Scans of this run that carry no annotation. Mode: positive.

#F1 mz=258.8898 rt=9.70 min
90.9769 / 100%; 91.0987 / 8%; 91.9834 / 39%
108.9987 / 35%; 165.1647 / 38%; 199.0955 / 25%
202.8550 / 24%; 217.1447 / 17%; 235.8944 / 24%
252.9072 / 28%

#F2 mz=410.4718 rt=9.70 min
106.9495 / 30%; 107.9675 / 21%; 140.0743 / 26%
190.9012 / 16%; 206.8898 / 17%; 208.8905 / 19%
216.9238 / 21%; 218.9324 / 19%; 229.0535 / 17%
242.2787 / 24%; 243.9432 / 20%; 284.9525 / 16%
303.8258 / 19%; 349.1775 / 29%; 352.8237 / 19%
389.2715 / 21%; 408.2736 / 28%; 410.4694 / 100%

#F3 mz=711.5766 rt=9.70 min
87.0426 / 31%; 158.9646 / 31%; 190.0205 / 30%
195.8049 / 33%; 208.0953 / 27%; 255.2426 / 27%
284.8585 / 24%; 285.8189 / 33%; 309.2744 / 23%
316.8472 / 44%; 329.2328 / 29%; 347.7942 / 27%
365.7744 / 32%; 413.7588 / 23%; 517.3256 / 26%
597.4506 / 26%; 709.5941 / 34%; 711.5741 / 100%

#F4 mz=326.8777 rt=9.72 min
90.9760 / 96%; 130.9505 / 20%; 158.9649 / 100%
191.0217 / 20%; 211.8860 / 23%; 234.9759 / 16%
239.8769 / 29%; 251.9151 / 28%; 258.8757 / 22%
259.0516 / 24%; 261.8997 / 28%; 263.8894 / 36%
277.9120 / 19%; 279.9071 / 20%; 281.2959 / 16%
282.8117 / 22%; 284.9084 / 18%; 309.2305 / 25%

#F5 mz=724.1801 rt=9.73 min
157.1001 / 74%; 159.1299 / 69%; 226.9639 / 94%
234.0322 / 79%; 248.7227 / 69%; 305.8732 / 79%
306.2140 / 70%; 332.2039 / 99%; 357.7843 / 84%
369.7615 / 79%; 371.2386 / 76%; 387.2223 / 74%
398.7649 / 71%; 416.8086 / 69%; 421.8442 / 85%
502.6850 / 70%; 556.7625 / 71%; 583.8927 / 100%

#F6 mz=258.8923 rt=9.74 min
90.9776 / 100%; 91.1062 / 39%; 132.9878 / 32%
134.9228 / 26%; 167.0530 / 32%; 189.9135 / 16%
190.0269 / 31%; 190.9011 / 27%; 234.9000 / 29%
253.9103 / 32%; 255.9004 / 38%; 257.1772 / 38%

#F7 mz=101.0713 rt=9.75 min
96.6217 / 51%; 98.1657 / 21%; 101.0699 / 100%

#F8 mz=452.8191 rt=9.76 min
82.9430 / 27%; 158.9621 / 34%; 208.9134 / 28%
209.0858 / 32%; 216.9223 / 100%; 218.9155 / 29%
226.9567 / 36%; 228.1277 / 44%; 298.8599 / 28%
336.8073 / 29%; 337.0956 / 36%; 382.7722 / 44%
407.3461 / 31%; 407.4143 / 32%; 413.8921 / 42%
425.7736 / 32%; 435.3600 / 37%; 450.3783 / 30%

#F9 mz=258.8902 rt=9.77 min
90.9776 / 100%; 147.0649 / 14%; 190.9039 / 13%
202.0800 / 23%; 235.8884 / 11%; 236.0228 / 17%
252.9294 / 15%

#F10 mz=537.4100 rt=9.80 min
80.9508 / 15%; 90.9752 / 10%; 184.8951 / 10%
198.8625 / 9%; 282.2771 / 9%; 284.8164 / 9%
284.8614 / 11%; 295.0126 / 10%; 298.8656 / 9%
301.1045 / 12%; 304.9040 / 10%; 320.8672 / 11%
325.9969 / 11%; 329.2576 / 9%; 350.8171 / 11%
400.7206 / 12%; 479.0963 / 9%; 537.4111 / 100%

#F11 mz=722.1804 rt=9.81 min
140.0717 / 42%; 157.1250 / 52%; 184.8924 / 40%
200.1232 / 42%; 232.9023 / 42%; 233.1784 / 50%
283.1762 / 42%; 283.2618 / 56%; 287.1880 / 41%
306.2036 / 41%; 409.2617 / 47%; 409.8813 / 44%
410.2718 / 43%; 436.3140 / 42%; 514.8455 / 44%
587.1976 / 56%; 718.5381 / 48%; 719.4938 / 100%

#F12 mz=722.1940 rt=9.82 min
117.0990 / 66%; 152.0042 / 70%; 186.1271 / 70%
208.8902 / 64%; 216.9190 / 74%; 226.9498 / 100%
251.1931 / 64%; 284.1774 / 87%; 293.2057 / 77%
331.7376 / 91%; 389.2514 / 65%; 406.7361 / 64%
464.3091 / 82%; 483.3351 / 65%; 513.3265 / 79%
563.3901 / 76%; 617.7357 / 71%; 630.6339 / 69%

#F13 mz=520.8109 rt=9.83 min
82.9447 / 51%; 129.9878 / 54%; 158.9601 / 44%
169.0940 / 38%; 190.9064 / 29%; 216.9193 / 37%
226.9507 / 100%; 265.9020 / 41%; 270.1426 / 28%
283.1796 / 34%; 308.8287 / 29%; 320.8636 / 36%
344.7667 / 28%; 379.2445 / 30%; 381.3418 / 29%
407.7671 / 28%; 427.8224 / 28%; 518.3789 / 32%

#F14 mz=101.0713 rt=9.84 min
98.0120 / 36%; 101.0692 / 100%

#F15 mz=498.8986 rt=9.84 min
158.9671 / 68%; 184.8924 / 38%; 207.0496 / 37%
226.9508 / 100%; 242.8449 / 36%; 260.8144 / 38%
269.8094 / 37%; 284.8129 / 43%; 285.8117 / 42%
295.9421 / 52%; 320.8564 / 47%; 326.8846 / 36%
362.7916 / 45%; 362.9241 / 38%; 365.0405 / 38%
365.0974 / 43%; 388.8749 / 38%; 430.9242 / 46%

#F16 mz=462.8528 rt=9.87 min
75.9576 / 11%; 90.9761 / 54%; 119.0496 / 21%
158.9671 / 24%; 190.0256 / 25%; 201.7942 / 26%
208.8901 / 15%; 226.9529 / 100%; 252.8783 / 21%
294.9322 / 15%; 326.8917 / 16%; 326.9277 / 16%
346.9478 / 18%; 349.9945 / 22%; 350.8244 / 18%
378.1998 / 24%; 419.8743 / 13%; 457.5229 / 18%

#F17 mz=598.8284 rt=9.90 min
90.9752 / 51%; 145.1016 / 51%; 158.9594 / 38%
226.8771 / 32%; 226.9523 / 100%; 242.8511 / 44%
246.9201 / 49%; 254.1508 / 47%; 284.8144 / 47%
309.2725 / 43%; 346.7857 / 48%; 362.9267 / 58%
374.8709 / 36%; 397.7811 / 52%; 397.9040 / 49%
430.9175 / 37%; 470.4030 / 58%; 506.3958 / 46%

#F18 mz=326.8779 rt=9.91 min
90.9791 / 40%; 115.0409 / 45%; 118.9717 / 37%
158.9641 / 100%; 165.9193 / 48%; 176.9145 / 53%
184.1339 / 32%; 210.1882 / 43%; 233.8957 / 35%
245.8845 / 31%; 252.9135 / 31%; 261.9002 / 52%
281.9068 / 31%; 282.9091 / 51%; 284.8215 / 54%
325.1765 / 41%; 325.2769 / 35%; 325.3307 / 45%

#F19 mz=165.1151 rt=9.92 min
108.0563 / 44%; 118.9673 / 57%; 124.0857 / 91%
125.0805 / 100%; 148.0840 / 55%; 152.1883 / 48%

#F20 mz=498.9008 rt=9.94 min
90.9798 / 25%; 158.9635 / 59%; 184.8883 / 19%
210.9065 / 21%; 226.9495 / 100%; 230.2163 / 24%
240.9129 / 16%; 252.8724 / 27%; 270.8851 / 23%
299.1246 / 15%; 299.9297 / 19%; 320.8604 / 35%
362.9252 / 55%; 363.9213 / 23%; 388.8597 / 19%
404.7463 / 17%; 430.9091 / 49%; 496.3898 / 24%

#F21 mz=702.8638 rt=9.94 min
137.1254 / 15%; 226.8773 / 17%; 226.9492 / 100%
294.9344 / 14%; 320.8568 / 13%; 332.8170 / 13%
360.8295 / 14%; 362.8602 / 15%; 362.9253 / 26%
364.9267 / 13%; 385.0430 / 13%; 430.9140 / 27%
431.9157 / 13%; 442.8666 / 14%; 492.3410 / 16%
498.8865 / 20%; 512.9083 / 12%; 675.2383 / 19%

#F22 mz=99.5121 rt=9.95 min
74.9364 / 24%; 78.9970 / 14%; 79.0153 / 13%
87.0035 / 9%; 88.0038 / 28%; 88.0229 / 40%
89.0028 / 18%; 91.0094 / 12%; 91.0265 / 9%
96.0129 / 11%; 96.9796 / 9%; 97.0094 / 100%
97.0274 / 39%; 98.0076 / 28%

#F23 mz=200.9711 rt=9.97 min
114.9556 / 38%; 128.9496 / 36%; 132.9667 / 42%
137.9692 / 35%; 141.9509 / 38%; 148.9609 / 72%
153.9566 / 31%; 155.9751 / 61%; 156.9856 / 34%
157.9753 / 34%; 158.9583 / 67%; 159.9736 / 31%
160.9845 / 35%; 176.9754 / 67%; 177.9517 / 34%
179.0014 / 33%; 179.9815 / 34%; 200.9738 / 100%

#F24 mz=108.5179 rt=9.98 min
86.0112 / 23%; 87.0062 / 47%; 89.9599 / 16%
90.9472 / 36%; 94.9426 / 14%; 95.0089 / 23%
95.0318 / 23%; 96.0083 / 58%; 97.0308 / 20%
97.9747 / 8%; 98.0145 / 100%; 99.0125 / 21%
100.0100 / 21%; 100.0259 / 25%; 106.0129 / 21%
106.9659 / 16%

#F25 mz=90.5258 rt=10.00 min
77.9983 / 11%; 79.0163 / 56%; 87.0041 / 36%
88.0003 / 11%; 88.0229 / 100%; 88.0842 / 6%
89.0233 / 10%

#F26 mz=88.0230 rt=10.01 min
78.0141 / 99%; 79.0200 / 100%; 88.0238 / 86%

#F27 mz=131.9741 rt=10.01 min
88.0046 / 4%; 97.0100 / 6%; 101.0105 / 6%
106.0153 / 5%; 109.0198 / 5%; 111.0205 / 23%
112.0181 / 6%; 113.9637 / 100%; 114.1037 / 5%
115.9641 / 6%; 120.0254 / 12%; 131.9740 / 68%

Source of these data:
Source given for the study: Homo sapiens
Acquired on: maXis
Preparation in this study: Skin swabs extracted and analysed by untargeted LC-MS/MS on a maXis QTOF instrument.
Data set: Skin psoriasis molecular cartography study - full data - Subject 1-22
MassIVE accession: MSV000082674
